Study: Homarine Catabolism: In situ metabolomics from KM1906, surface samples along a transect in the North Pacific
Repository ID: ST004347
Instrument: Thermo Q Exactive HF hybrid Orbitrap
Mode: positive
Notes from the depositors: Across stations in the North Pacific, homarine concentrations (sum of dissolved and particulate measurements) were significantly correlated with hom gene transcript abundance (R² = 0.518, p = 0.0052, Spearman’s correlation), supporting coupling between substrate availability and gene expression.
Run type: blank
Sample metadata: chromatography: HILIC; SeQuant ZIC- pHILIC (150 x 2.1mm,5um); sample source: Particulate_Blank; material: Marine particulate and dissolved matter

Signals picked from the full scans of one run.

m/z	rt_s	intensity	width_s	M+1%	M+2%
318.112	189	6.3e4	31	-	-
95.050	189	5.9e4	18	-	-
226.053	189	4.0e4	91	-	-
113.046	189	3.7e4	16	-	-
105.070	189	2.9e4	45	-	-
357.968	190	3.5e4	33	-	-
148.112	190	3.2e4	66	-	-
663.454	190	2.8e4	49	-	-
122.060	191	3.4e4	79	-	-
210.197	192	3.0e4	49	-	-
142.004	192	2.9e4	51	-	-
334.310	192	2.9e4	50	-	-
260.151	192	2.8e4	59	-	-
262.144	193	3.2e4	51	-	-
236.074	193	3.1e4	97	-	-
87.056	194	9.2e4	16	-	-
186.953	195	4.1e4	55	-	-
193.002	198	1.3e5	330	-	-
128.071	198	4.4e4	26	-	-
159.031	198	3.7e4	60	-	-
216.095	199	4.7e4	24	-	-
171.102	199	2.8e4	18	-	-
144.066	200	1.1e5	34	-	-
233.112	200	4.2e4	42	-	-
195.088	200	3.8e4	48	-	-
153.102	201	6.1e4	22	-	-
199.181	201	4.8e4	161	-	-
325.081	201	3.6e4	39	-	-
176.128	201	3.1e4	18	-	-
88.051	201	3.0e4	19	-	-
122.043	202	1.6e5	32	-	-
124.112	202	1.3e5	28	-	-
91.030	204	1.1e5	402	-	-
256.166	204	3.0e4	82	-	-
98.072	205	1.2e5	26	-	-
253.128	205	6.0e4	24	-	-
270.155	205	5.3e4	20	-	-
112.087	205	5.3e4	29	-	-
77.039	205	3.2e4	63	-	-
218.212	205	3.2e4	68	-	-
369.429	205	2.8e4	18	-	-
172.087	206	9.7e4	19	-	-
241.004	206	3.2e4	142	-	-
125.096	207	6.0e4	28	-	-
169.002	207	3.7e4	162	-	-
95.019	207	3.3e4	107	-	-
134.081	208	8.9e4	14	-	-
154.077	208	6.6e4	14	-	-
94.546	208	6.2e4	13	-	-
270.038	208	3.3e4	75	-	-
234.190	208	3.3e4	16	-	-
590.064	209	3.9e4	25	-	-
152.068	210	3.4e4	21	-	-
203.184	210	2.8e4	23	-	-
170.078	210	6.9e4	18	-	-
337.330	210	3.2e4	16	-	-
165.071	212	3.7e4	9	-	-
154.080	214	6.2e4	14	-	-
125.079	214	2.9e4	15	-	-
198.149	214	2.8e4	131	-	-
437.346	215	2.8e4	163	-	-
636.344	217	3.1e4	44	-	-
170.100	217	2.9e4	20	-	-
172.091	218	8.1e4	17	-	-
252.109	218	6.3e4	27	-	-
173.100	218	3.9e4	13	-	-
208.170	218	3.6e4	7	-	-
257.153	218	2.8e4	52	-	-
270.134	221	1.2e5	42	15	-
431.108	225	4.0e4	14	-	-
205.086	225	3.2e4	19	-	-
132.045	225	2.8e4	15	-	-
246.170	226	6.5e4	43	-	-
182.134	226	4.5e4	11	-	-
244.264	226	3.9e4	33	-	-
116.071	227	1.5e5	22	-	-
180.121	227	7.6e4	14	-	-
315.301	228	6.4e4	32	-	-
132.078	228	3.8e4	16	-	-
227.290	228	2.9e4	22	-	-
230.248	229	1.1e5	33	-	-
196.091	229	9.7e4	38	-	-
150.085	229	8.6e4	40	-	-
194.123	229	5.7e4	11	-	-
268.155	229	3.1e4	52	-	-
145.097	229	2.9e4	26	-	-
137.081	230	3.7e4	16	-	-
214.984	230	3.5e4	94	-	-
202.217	233	3.3e4	20	-	-
592.318	233	4.6e4	32	-	-
383.114	234	3.4e4	31	-	-
219.170	234	3.1e4	63	-	-
207.018	235	1.6e5	307	-	-
338.056	235	6.6e4	22	-	-
227.201	236	3.1e4	55	-	-
118.123	237	1.4e5	28	-	-
258.170	238	3.4e4	17	-	-
112.062	239	1.3e5	16	-	-
117.103	239	6.4e4	13	-	-
96.056	239	4.5e4	15	-	-
123.055	239	3.7e4	11	-	-
85.052	239	3.4e4	11	-	-
86.097	240	4.9e4	17	-	-
216.095	240	4.1e4	40	-	-
84.056	240	2.8e4	17	-	-
218.073	242	4.1e4	35	-	-
125.082	243	3.9e4	48	-	-
165.991	243	3.3e4	128	-	-
368.098	244	4.7e4	10	-	-
147.055	244	2.8e4	57	-	-
195.081	245	3.4e4	87	-	-
243.207	246	3.1e4	179	-	-
209.102	248	6.6e4	55	-	-
130.050	250	4.2e4	51	-	-
137.069	250	3.8e4	15	-	-
139.075	250	3.1e4	97	-	-
365.067	250	3.1e4	12	-	-
215.089	250	3.0e4	8	-	-
209.013	252	7.0e4	287	-	-
493.328	252	3.3e4	93	-	-
400.992	252	3.0e4	22	-	-
120.102	255	1.0e5	16	-	-
172.153	255	3.0e4	134	-	-
405.135	256	3.6e4	23	-	-
115.964	256	3.3e4	40	-	-
140.144	257	5.6e4	87	-	-
94.546	259	6.8e4	10	-	-
340.349	261	3.3e4	143	-	-
212.212	262	3.2e4	59	-	-
193.134	266	2.9e4	180	-	-
174.113	267	5.9e4	65	-	-
548.292	269	6.0e4	49	-	-
94.546	269	5.2e4	6	-	-
186.185	269	3.3e4	71	-	-
107.967	270	7.0e4	28	-	-
229.073	270	3.0e4	16	-	-
168.026	272	7.4e4	20	-	-
209.052	272	7.1e4	22	-	-
197.097	274	5.1e4	36	-	-
419.316	274	4.6e4	95	-	-
203.092	274	3.1e4	60	-	-
156.102	275	5.6e4	63	-	-
151.092	275	5.1e4	47	-	-
170.060	275	3.8e4	17	-	-
242.223	275	3.7e4	73	-	-
272.092	275	3.4e4	29	-	-
269.108	277	6.3e4	26	-	-
149.092	278	4.1e4	18	-	-
424.264	279	8.9e4	411	-	-
120.056	279	5.7e4	12	-	-
85.052	279	5.0e4	13	-	-
123.056	279	4.3e4	19	-	-
84.056	279	4.0e4	31	-	-
216.095	279	3.4e4	11	-	-
107.061	280	4.5e4	14	-	-
147.081	280	3.0e4	65	-	-
111.056	281	5.7e4	98	-	-
96.056	281	4.9e4	18	-	-
84.081	281	3.1e4	34	-	-
141.047	283	6.9e4	24	-	-
210.124	283	3.1e4	23	-	-
366.373	283	3.0e4	154	-	-
125.096	283	2.8e4	76	-	-
102.092	284	1.8e5	319	-	-
114.055	284	3.7e4	43	-	-
232.155	285	5.9e4	36	-	-
60.058	285	4.0e4	108	-	-
95.050	286	4.9e4	40	-	-
137.065	286	3.7e4	12	-	-
245.194	286	3.0e4	163	-	-
96.045	288	1.1e5	23	-	-
134.090	290	5.9e4	12	-	-
216.095	290	4.1e4	30	-	-
260.151	290	2.8e4	52	-	-
135.097	292	7.2e4	32	-	-
278.203	294	3.1e4	10	-	-
141.114	295	1.1e5	137	-	-
314.147	295	4.3e4	23	-	-
180.096	295	3.3e4	38	-	-
182.109	295	3.2e4	39	-	-
680.481	296	5.0e4	62	-	-
126.066	296	2.9e4	42	-	-
134.090	298	6.3e4	18	-	-
95.050	298	5.4e4	33	-	-
256.166	298	3.0e4	60	-	-
133.084	302	3.2e4	37	-	-
172.170	303	7.7e4	29	-	-
294.206	303	3.9e4	169	-	-
100.040	304	3.6e4	23	-	-
425.267	304	3.4e4	65	-	-
709.516	305	3.4e4	33	-	-
120.081	306	1.4e5	22	-	-
140.107	306	3.3e4	24	-	-
438.379	306	3.1e4	175	-	-
188.128	309	3.1e4	29	-	-
236.074	310	3.1e4	49	-	-
399.395	310	2.9e4	22	-	-
166.086	312	1.7e5	35	-	-
134.118	313	6.8e4	35	-	-
94.546	313	6.0e4	12	-	-
